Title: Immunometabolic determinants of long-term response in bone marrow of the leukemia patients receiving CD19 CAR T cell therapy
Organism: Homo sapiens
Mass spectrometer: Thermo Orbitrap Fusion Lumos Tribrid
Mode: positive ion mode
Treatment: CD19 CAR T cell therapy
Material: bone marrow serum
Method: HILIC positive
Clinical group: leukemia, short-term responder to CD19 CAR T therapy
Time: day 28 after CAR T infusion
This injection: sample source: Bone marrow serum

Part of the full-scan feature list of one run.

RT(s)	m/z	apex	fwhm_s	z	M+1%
3	172.133	4.9e5	9	-	-
3	294.206	3.9e5	3	-	-
3	214.987	3.8e5	10	-	-
3	149.060	3.5e5	3	-	-
3	267.084	3.5e5	6	-	-
3	173.132	3.3e5	12	-	-
3	301.090	2.9e5	32	-	-
3	346.277	2.9e5	2	-	-
3	228.232	2.6e5	3	-	-
3	130.086	2.4e5	55	-	-
3	121.101	2.4e5	9	-	-
3	293.175	2.3e5	5	-	-
3	181.159	2.2e5	4	-	-
3	330.264	2.2e5	49	-	-
3	153.091	2.0e5	6	-	-
3	227.201	1.9e5	12	-	-
3	158.154	1.8e5	6	-	-
3	316.116	1.7e5	11	-	-
3	163.075	1.7e5	9	-	-
3	155.107	1.6e5	3	-	-
3	209.117	1.6e5	7	-	-
3	86.096	6.0e5	23	-	-
3	229.199	2.6e5	25	-	-
3	92.037	2.4e5	11	-	-
3	408.308	1.7e5	3	-	-
3	354.227	1.6e5	13	-	-
4	350.158	4.0e5	56	-	-
4	212.164	2.6e5	13	-	-
4	109.065	2.2e5	57	-	-
4	230.175	1.8e5	27	-	-
4	299.074	1.6e5	50	-	-
5	332.149	2.0e5	20	-	-
6	104.107	6.0e5	16	-	-
6	268.998	2.9e5	15	-	-
6	80.131	4.7e5	7	-	-
6	267.142	2.8e5	56	-	-
6	198.149	2.3e5	55	-	-
6	111.055	2.1e5	51	-	-
6	403.136	2.1e5	49	-	-
7	97.040	6.1e5	10	-	-
7	178.289	3.3e5	3	-	-
7	250.178	1.7e5	16	-	-
9	186.995	2.6e5	8	-	-
10	124.087	1.8e6	19	-	-
10	74.096	1.7e6	11	-	-
10	101.071	2.4e5	4	-	-
11	102.128	7.1e5	10	-	-
11	139.123	5.8e5	19	-	-
12	247.167	2.0e5	54	-	-
14	156.113	4.1e5	58	-	-
17	102.128	7.5e5	9	-	-
17	353.324	1.7e5	40	-	-
18	95.060	2.0e5	54	-	-
20	288.253	1.7e6	58	1	21
20	338.158	3.5e5	51	1	25
21	537.191	2.6e5	55	-	-
21	250.144	1.8e5	50	-	-
22	279.142	5.1e5	56	-	-
26	124.087	1.4e6	6	-	-
26	178.289	4.1e5	6	-	-
26	229.004	1.4e6	55	-	-
26	377.166	1.2e6	60	-	-
27	104.992	5.2e5	7	-	-
27	186.995	3.1e5	3	-	-
27	158.964	2.4e5	3	-	-
27	261.131	2.0e5	3	-	-
29	264.138	2.1e5	48	-	-
30	147.055	3.3e5	32	-	-
30	83.060	2.0e6	4	-	-
30	239.149	5.2e5	59	-	-
30	356.168	4.2e5	58	-	-
30	250.025	3.6e5	49	-	-
30	179.118	2.1e5	56	-	-
31	266.139	1.5e6	57	-	-
31	211.993	3.4e5	49	-	-
31	137.071	1.8e5	53	-	-
31	272.150	1.7e5	51	-	-
31	264.153	1.3e6	5	1	21
31	264.143	4.8e5	54	1	16
32	147.080	3.4e5	57	-	-
32	296.132	1.8e5	52	-	-
33	362.157	3.4e5	55	-	-
33	124.087	1.7e6	17	-	-
33	114.091	1.2e6	17	-	-
33	262.144	6.7e5	54	-	-
33	166.097	4.2e5	54	-	-
33	125.071	3.5e5	54	-	-
33	208.999	2.1e5	49	-	-
34	205.134	2.3e5	56	-	-
34	126.136	8.3e5	42	-	-
34	104.107	7.2e5	6	-	-
34	217.105	4.8e5	46	-	-
34	118.086	2.7e5	57	-	-
34	251.185	2.4e5	56	-	-
34	186.995	2.1e5	6	-	-
35	236.184	3.0e5	53	-	-
36	445.177	6.4e5	59	-	-
36	130.159	4.4e5	57	-	-
36	490.280	5.3e5	58	1	35
36	254.018	1.9e5	46	-	-
36	277.155	1.8e5	46	-	-
37	266.165	9.0e5	54	-	-
37	264.181	2.0e5	26	-	-
37	195.123	1.3e6	60	-	-
37	102.128	7.5e5	15	-	-
37	258.206	3.5e5	55	-	-
37	165.983	1.6e5	50	-	-
38	575.255	2.2e5	55	-	-
38	396.199	1.8e5	49	-	-
38	363.180	1.7e5	47	-	-
39	396.347	1.6e5	50	-	-
39	114.091	1.1e6	7	-	-
39	280.137	6.5e5	54	-	-
39	210.009	2.6e5	51	-	-
39	106.086	2.6e5	54	-	-
39	195.138	1.6e5	17	-	-
40	102.128	7.5e5	23	-	-
40	446.181	2.1e5	55	-	-
40	171.149	4.2e5	59	-	-
40	280.154	4.2e5	53	-	-
40	147.055	3.0e5	23	-	-
40	274.274	2.0e5	55	-	-
41	74.096	1.7e6	17	-	-
42	253.020	6.7e5	49	-	-
42	99.055	3.0e5	50	-	-
42	168.982	2.3e5	49	-	-
42	126.111	2.6e5	55	-	-
43	264.176	5.4e5	54	-	-
43	214.144	1.8e5	19	-	-
43	335.011	1.6e6	3	-	-
43	186.995	1.9e5	6	-	-
44	220.133	5.8e5	59	-	-
44	247.088	2.0e5	42	-	-
44	381.171	1.8e5	43	-	-
44	83.060	2.0e6	14	-	-
44	97.076	5.3e5	58	-	-
44	429.373	4.7e5	4	1	30
44	264.146	4.5e5	53	-	-
44	228.020	4.0e5	50	-	-
44	261.160	3.5e5	57	-	-
44	300.202	1.9e5	55	-	-
46	230.140	3.7e5	55	-	-
46	232.998	3.7e5	52	-	-
46	247.027	3.6e5	4	-	-
46	491.291	2.4e5	2	-	-
46	275.022	1.6e5	4	-	-
46	271.027	6.8e5	3	-	-
46	264.173	5.2e5	11	-	-
46	128.107	4.8e5	54	-	-
46	511.344	2.1e5	2	-	-
47	203.062	4.4e5	56	-	-
47	236.059	2.8e5	3	-	-
47	270.045	2.5e5	2	-	-
47	234.149	2.1e5	50	-	-
47	376.054	1.6e6	2	-	-
47	114.091	1.4e6	11	-	-
47	238.144	6.4e5	57	-	-
47	380.168	5.7e5	58	-	-
47	279.093	3.7e5	11	-	-
47	197.081	2.6e5	3	-	-
47	146.980	2.2e5	54	-	-
48	149.096	1.7e6	60	1	13
48	144.982	6.0e5	43	-	-
48	165.113	4.0e5	57	-	-
48	202.217	4.0e5	58	-	-
49	408.044	5.6e5	2	-	-
49	207.124	2.6e5	55	-	-
49	127.039	2.3e5	3	-	-
49	186.058	1.4e6	2	-	-
49	208.027	1.1e6	4	-	-
49	242.014	6.6e5	3	-	-
49	285.043	4.7e5	4	-	-
49	440.268	4.5e5	2	-	-
49	225.054	4.1e5	4	-	-
49	205.086	3.8e5	3	-	-
49	283.175	1.9e5	52	-	-
49	137.060	1.7e5	7	-	-
49	234.965	1.6e5	2	-	-
50	83.060	1.9e6	3	-	-
50	380.116	4.8e5	3	-	-
50	233.012	3.0e5	4	-	-
50	156.138	2.7e5	57	-	-
50	242.996	2.1e5	3	-	-
50	190.086	1.8e5	3	-	-
50	419.235	1.6e6	2	-	-
50	176.071	5.4e5	3	-	-
50	251.047	3.7e5	2	-	-
52	209.059	1.7e6	2	-	-
52	369.351	8.6e5	2	-	-
52	191.070	2.6e5	57	-	-
52	684.203	5.3e5	2	-	-
52	427.167	3.7e5	57	-	-
52	153.055	2.0e5	3	-	-
53	610.184	1.8e6	2	1	50
53	536.165	1.3e6	2	-	-
53	138.091	6.4e5	9	-	-
53	237.079	4.4e5	3	-	-
53	311.258	3.3e5	4	-	-
53	601.518	1.9e5	4	-	-
53	534.256	1.8e5	38	-	-
